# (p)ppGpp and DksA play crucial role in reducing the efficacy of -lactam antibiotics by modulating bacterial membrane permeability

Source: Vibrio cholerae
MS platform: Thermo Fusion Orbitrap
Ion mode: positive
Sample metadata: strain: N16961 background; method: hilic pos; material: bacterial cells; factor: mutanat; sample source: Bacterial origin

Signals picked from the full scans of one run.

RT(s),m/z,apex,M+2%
671,320.316,6.3e3,-
673,308.772,8.3e3,-
673,608.636,5.7e3,-
673,306.272,5.5e3,-
675,136.105,1.3e4,-
675,282.279,7.4e3,-
675,408.741,6.0e3,-
677,149.023,4.2e4,-
682,96.928,1.1e4,-
682,382.705,5.3e3,-
688,263.249,1.1e4,-
688,460.626,7.3e3,-
688,188.128,5.5e3,-
688,199.192,5.2e3,-
689,426.694,8.3e3,-
689,191.128,5.4e3,-
691,181.028,5.1e4,-
691,207.174,5.2e3,-
693,588.651,6.1e3,-
695,276.832,8.7e3,-
698,250.865,1.1e4,-
698,434.747,5.6e3,-
698,469.277,5.5e3,-
700,276.253,7.8e3,-
702,175.133,9.2e3,-
705,588.651,6.1e3,-
707,277.265,2.3e4,-
707,380.707,6.0e3,-
707,408.626,5.8e3,-
707,392.652,5.5e3,-
709,232.842,1.2e4,-
709,195.123,8.8e3,-
712,270.829,8.2e3,-
712,392.658,6.2e3,-
714,376.788,7.2e3,-
714,213.847,5.7e3,-
716,146.081,9.5e3,-
716,268.104,6.3e3,-
716,137.107,5.3e3,-
718,458.629,8.3e3,-
720,98.071,7.2e3,-
720,456.632,5.5e3,-
721,532.562,6.8e3,-
723,229.143,5.4e3,-
725,175.133,1.2e4,-
727,195.123,8.5e3,-
727,347.316,5.7e3,-
728,314.788,1.0e4,-
730,103.075,7.1e4,-
732,394.347,5.9e3,-
734,194.118,3.5e4,-
734,236.831,6.4e3,-
737,351.330,6.0e3,-
739,94.930,6.5e4,-
739,310.820,6.0e3,-
741,195.123,9.2e3,-
741,406.744,6.8e3,-
741,474.603,5.9e3,-
741,392.288,5.2e3,-
743,355.011,5.1e3,-
744,84.045,5.4e3,-
744,482.655,5.3e3,-
751,684.203,6.4e3,-
753,352.762,8.3e3,-
753,306.264,6.5e3,-
757,195.123,1.2e4,-
757,269.248,5.7e3,-
757,500.627,5.2e3,-
759,570.680,5.7e3,-
762,572.677,6.1e3,-
762,510.677,6.0e3,-
764,289.141,5.2e3,-
766,247.227,2.3e4,-
767,195.123,1.1e4,-
767,263.249,8.8e3,-
767,287.780,5.2e3,-
769,227.201,5.8e3,-
771,277.265,2.4e4,-
774,145.097,5.3e3,-
776,209.154,5.4e3,-
778,181.028,5.4e4,-
783,538.163,5.8e3,-
783,348.785,5.4e3,-
785,167.048,5.3e3,-
787,332.162,5.6e3,-
789,195.123,8.9e3,-
789,290.277,7.4e3,-
789,450.721,5.3e3,-
790,537.166,8.3e3,-
792,199.192,6.4e3,-
792,138.920,6.2e3,-
792,611.185,5.9e3,-
796,276.253,9.1e3,-
798,203.081,2.8e4,-
798,203.085,1.4e4,-
800,195.123,8.9e3,-
801,274.246,5.2e3,-
803,684.565,6.9e3,-
803,306.243,6.2e3,-
805,284.805,5.5e3,-
808,111.081,5.4e3,-
810,148.060,5.4e3,-
810,173.117,5.2e3,-
812,195.123,8.9e3,-
814,544.656,5.4e3,-
815,118.069,5.6e3,-
823,195.123,9.3e3,-
823,266.839,5.5e3,-
824,146.165,1.5e4,-
824,235.190,5.7e3,-
824,269.248,5.4e3,-
828,149.023,5.0e4,-
828,101.096,7.2e3,-
828,376.260,5.2e3,-
833,180.978,7.3e3,-
833,368.862,5.8e3,-
835,124.039,4.4e4,-
840,185.117,6.2e3,-
840,572.677,6.1e3,-
840,374.744,5.5e3,-
842,195.123,1.0e4,-
844,276.253,9.6e3,-
844,214.850,5.1e3,-
849,195.123,9.1e3,-
851,174.113,5.6e3,-
851,610.633,5.2e3,-
854,424.697,7.1e3,-
856,562.627,6.2e3,-
856,570.680,5.5e3,-
858,196.952,1.4e4,-
860,211.169,5.4e3,-
862,123.055,2.8e4,-
862,195.123,9.4e3,-
865,175.133,1.2e4,-
867,390.660,5.5e3,-
867,474.603,5.5e3,-
869,297.240,6.9e3,-
872,270.885,7.5e3,-
872,134.081,6.4e3,-
872,586.654,6.2e3,-
876,350.764,9.7e3,-
878,263.249,1.1e4,-
878,102.055,8.2e3,-
885,237.185,5.3e3,-
888,241.180,5.3e3,-
888,324.711,5.2e3,-
893,195.123,9.3e3,-
895,284.805,5.6e3,-
897,257.248,9.4e3,-
899,611.185,6.0e3,-
899,380.707,5.8e3,-
899,122.060,5.4e3,-
901,200.184,5.7e3,-
902,98.071,6.8e3,-
904,183.061,1.1e4,-
906,144.102,5.8e3,-
906,282.840,5.8e3,-
908,276.253,9.4e3,-
913,162.076,5.2e3,-
915,195.123,1.1e4,-
915,410.720,5.5e3,-
917,394.347,6.3e3,-
917,84.081,6.1e3,-
918,84.045,5.7e3,-
920,345.087,6.2e3,-
925,115.095,6.4e4,-
927,118.094,7.7e3,-
927,310.820,5.3e3,-
927,334.865,5.2e3,-
929,163.133,8.2e4,-
929,174.160,2.0e4,-
929,195.123,8.6e3,-
929,181.122,5.8e3,-
929,110.060,5.3e3,-
929,246.790,5.3e3,-
931,71.086,1.6e4,-
931,175.133,1.0e4,-
931,239.201,5.7e3,-
931,132.150,5.4e3,-
934,115.088,5.5e3,-
936,104.079,5.7e3,-
940,200.023,6.9e4,-
940,239.149,5.8e3,-
941,376.788,5.4e3,-
945,173.117,6.5e3,-
947,103.075,6.8e4,-
948,294.291,5.3e3,-
952,175.133,1.2e4,-
952,195.123,1.0e4,-
956,86.097,5.2e3,-
957,199.039,1.5e4,-
959,368.862,6.4e3,-
959,450.721,5.6e3,-
959,280.950,5.4e3,-
961,199.169,5.7e4,-
961,266.839,5.9e3,-
963,115.095,6.8e4,-
963,185.117,6.1e3,-
964,195.123,1.0e4,-
966,155.143,7.7e3,-
